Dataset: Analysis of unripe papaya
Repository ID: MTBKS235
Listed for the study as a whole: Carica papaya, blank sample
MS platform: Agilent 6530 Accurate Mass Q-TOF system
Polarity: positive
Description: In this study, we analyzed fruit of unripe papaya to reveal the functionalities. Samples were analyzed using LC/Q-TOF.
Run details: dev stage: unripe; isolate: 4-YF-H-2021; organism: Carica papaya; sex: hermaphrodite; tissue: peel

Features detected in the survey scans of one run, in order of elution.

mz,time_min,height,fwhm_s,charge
113.964,17.42,1.8e3,10,-
255.185,17.44,1.3e3,4,-
157.966,17.46,1.2e3,10,-
694.141,17.46,1.3e3,12,-
121.139,17.51,1.6e3,15,-
88.932,17.51,1.2e3,14,-
252.086,17.52,2.9e3,4,-
182.980,17.53,1.4e3,20,-
246.680,17.54,2.7e3,4,-
282.206,17.54,1.3e3,3,-
99.926,17.55,1.2e3,14,-
130.967,17.57,1.4e3,10,-
181.050,17.58,1.3e3,5,-
473.335,17.60,1.8e3,6,-
131.930,17.60,1.4e3,7,-
199.997,17.62,1.2e3,3,-
294.188,17.63,2.7e3,6,-
355.259,17.64,2.9e3,4,-
157.964,17.65,1.2e3,2,-
493.362,17.65,2.0e3,6,-
121.139,17.65,1.5e3,5,-
267.182,17.68,2.9e3,6,-
280.192,17.69,1.9e3,5,-
182.977,17.70,1.2e3,2,-
237.173,17.71,1.9e3,2,-
408.296,17.73,1.6e3,6,-
210.181,17.73,1.6e3,1,-
109.089,17.73,1.5e3,8,-
192.174,17.73,1.8e3,6,-
237.171,17.73,1.8e3,6,-
380.279,17.74,3.1e3,7,1
110.097,17.75,1.8e3,7,-
122.096,17.75,1.8e3,8,-
394.294,17.75,1.3e3,6,-
238.979,17.75,2.3e3,2,-
77.038,17.75,1.2e3,4,-
108.081,17.77,2.7e3,7,-
124.112,17.77,2.6e3,6,-
210.184,17.77,1.4e3,1,-
99.926,17.77,1.3e3,16,-
674.167,17.78,1.4e3,9,-
128.952,17.78,1.8e3,38,-
221.172,17.79,1.5e3,3,-
122.053,17.79,3.0e3,21,-
244.182,17.79,2.3e3,11,-
109.944,17.79,1.3e3,16,-
240.186,17.80,1.9e3,1,-
924.015,17.81,3.1e3,21,-
244.179,17.82,2.0e3,2,-
408.301,17.82,1.2e3,7,-
240.183,17.82,1.2e3,2,-
140.955,17.83,2.0e3,2,-
182.979,17.85,1.3e3,3,-
59.051,17.85,1.5e3,5,-
130.966,17.86,1.3e3,12,-
121.138,17.89,1.7e3,12,-
256.188,17.92,1.3e3,2,-
374.142,17.94,1.7e3,4,-
244.179,17.95,1.9e3,7,-
175.976,17.97,1.8e3,35,-
182.979,17.97,1.5e3,6,-
151.042,17.97,1.3e3,15,-
113.963,17.99,1.5e3,20,-
247.688,17.99,1.1e3,3,-
207.087,17.99,1.4e3,6,-
244.181,18.01,2.1e3,9,-
301.198,18.01,1.2e3,3,-
238.805,18.01,1.5e3,2,-
253.166,18.03,1.7e3,2,-
286.199,18.03,1.2e3,5,-
301.194,18.04,1.3e3,6,-
182.983,18.06,1.4e3,3,-
611.160,18.06,3.1e3,4,1
238.807,18.06,1.2e3,4,-
182.978,18.08,1.1e3,2,-
244.183,18.11,1.1e3,1,-
182.980,18.11,1.3e3,3,-
182.978,18.19,1.7e3,4,-
232.118,18.20,1.7e3,5,-
59.052,18.22,1.4e3,5,-
694.141,18.24,1.2e3,12,-
72.938,18.26,2.3e3,32,-
182.982,18.28,1.5e3,3,-
244.180,18.28,1.2e3,10,-
395.073,18.31,2.9e3,4,-
402.172,18.31,1.3e3,3,-
111.984,18.33,1.4e3,44,-
151.042,18.33,1.3e3,8,-
133.013,18.33,1.4e3,25,-
59.051,18.34,1.7e3,7,-
248.193,18.36,1.4e3,6,-
172.132,18.36,1.2e3,13,-
157.965,18.37,1.3e3,24,-
182.978,18.37,1.6e3,12,-
128.952,18.40,1.9e3,29,-
99.926,18.41,1.3e3,21,-
158.001,18.41,2.1e3,9,-
246.173,18.42,2.3e3,6,-
252.159,18.43,1.8e3,3,-
489.330,18.45,2.0e3,5,-
207.086,18.45,1.1e3,31,-
252.162,18.45,1.8e3,2,-
252.167,18.45,1.4e3,3,-
124.962,18.45,1.3e3,14,-
237.675,18.46,1.5e3,9,-
128.951,18.48,1.8e3,29,-
122.053,18.49,2.6e3,21,-
109.944,18.51,1.2e3,13,-
111.983,18.52,1.4e3,26,-
252.193,18.53,2.3e3,4,-
253.187,18.55,2.0e3,4,-
151.041,18.58,1.7e3,10,-
252.190,18.58,1.2e3,2,-
183.185,18.60,3.1e3,5,-
248.191,18.60,1.3e3,1,-
182.978,18.61,1.4e3,7,-
103.956,18.61,1.2e3,26,-
241.197,18.61,1.2e3,2,-
239.811,18.61,1.3e3,2,-
262.193,18.64,1.4e3,2,-
133.015,18.64,1.2e3,7,-
262.191,18.65,1.7e3,9,-
140.953,18.69,2.8e3,62,-
150.046,18.71,2.6e3,44,-
207.086,18.71,1.2e3,29,-
369.275,18.71,3.0e3,5,-
113.963,18.71,1.7e3,54,-
182.981,18.71,1.4e3,10,-
131.930,18.71,1.3e3,38,-
151.042,18.72,1.3e3,6,-
109.944,18.73,1.4e3,26,-
245.169,18.75,1.6e3,2,-
157.965,18.76,1.2e3,5,-
175.977,18.78,1.2e3,3,-
245.170,18.78,1.2e3,4,-
151.043,18.79,1.2e3,6,-
59.051,18.80,1.2e3,18,-
924.015,18.81,3.0e3,21,-
131.929,18.82,1.3e3,5,-
158.001,18.84,2.2e3,29,-
148.046,18.85,1.2e3,3,-
240.195,18.86,2.1e3,6,-
369.274,18.87,1.4e3,5,-
119.050,18.87,1.3e3,5,-
273.181,18.87,1.7e3,7,-
237.171,18.89,1.5e3,9,-
231.049,18.90,2.5e3,5,-
428.175,18.90,1.3e3,5,-
127.039,18.90,2.2e3,5,-
249.060,18.90,1.7e3,4,-
472.009,18.90,1.2e3,6,-
817.137,18.90,1.2e3,3,-
109.029,18.90,1.2e3,4,-
107.050,18.92,1.2e3,3,-
151.044,18.92,1.2e3,4,-
413.155,18.92,1.6e3,2,-
270.205,18.92,2.0e3,1,-
124.962,18.92,1.1e3,16,-
122.053,18.93,2.9e3,21,-
254.695,18.93,2.8e3,7,-
182.981,18.94,1.4e3,2,-
244.180,18.95,1.8e3,8,-
121.139,18.97,1.7e3,17,-
111.984,18.97,1.2e3,28,-
59.050,18.98,1.1e3,5,-
182.978,18.98,1.3e3,4,-
270.206,18.99,1.8e3,8,-
175.976,18.99,1.4e3,18,-
131.932,19.02,1.4e3,2,-
298.091,19.02,1.6e3,5,-
119.048,19.03,1.3e3,3,-
334.984,19.03,1.2e3,4,-
238.683,19.07,1.9e3,2,-
133.013,19.07,1.2e3,12,-
151.042,19.07,1.5e3,12,-
113.963,19.08,1.5e3,16,-
246.176,19.09,1.8e3,4,-
99.926,19.09,1.2e3,26,-
109.944,19.13,1.4e3,6,-
133.013,19.14,1.2e3,3,-
182.190,19.19,2.9e3,8,-
151.043,19.21,1.2e3,4,-
121.139,19.22,1.9e3,18,-
182.981,19.22,1.6e3,6,-
195.065,19.22,1.2e3,4,-
238.680,19.28,1.5e3,2,-
158.001,19.28,2.0e3,24,-
103.956,19.29,1.1e3,38,-
238.683,19.30,1.7e3,5,-
151.045,19.31,1.2e3,2,-
239.184,19.32,1.3e3,4,-
182.979,19.33,1.7e3,3,-
694.140,19.34,1.2e3,14,-
140.953,19.36,2.6e3,47,-
163.131,19.36,1.9e3,2,-
388.158,19.36,1.4e3,4,-
128.952,19.38,1.7e3,28,-
175.975,19.39,1.3e3,16,-
924.016,19.41,2.8e3,7,-
239.183,19.42,1.1e3,3,-
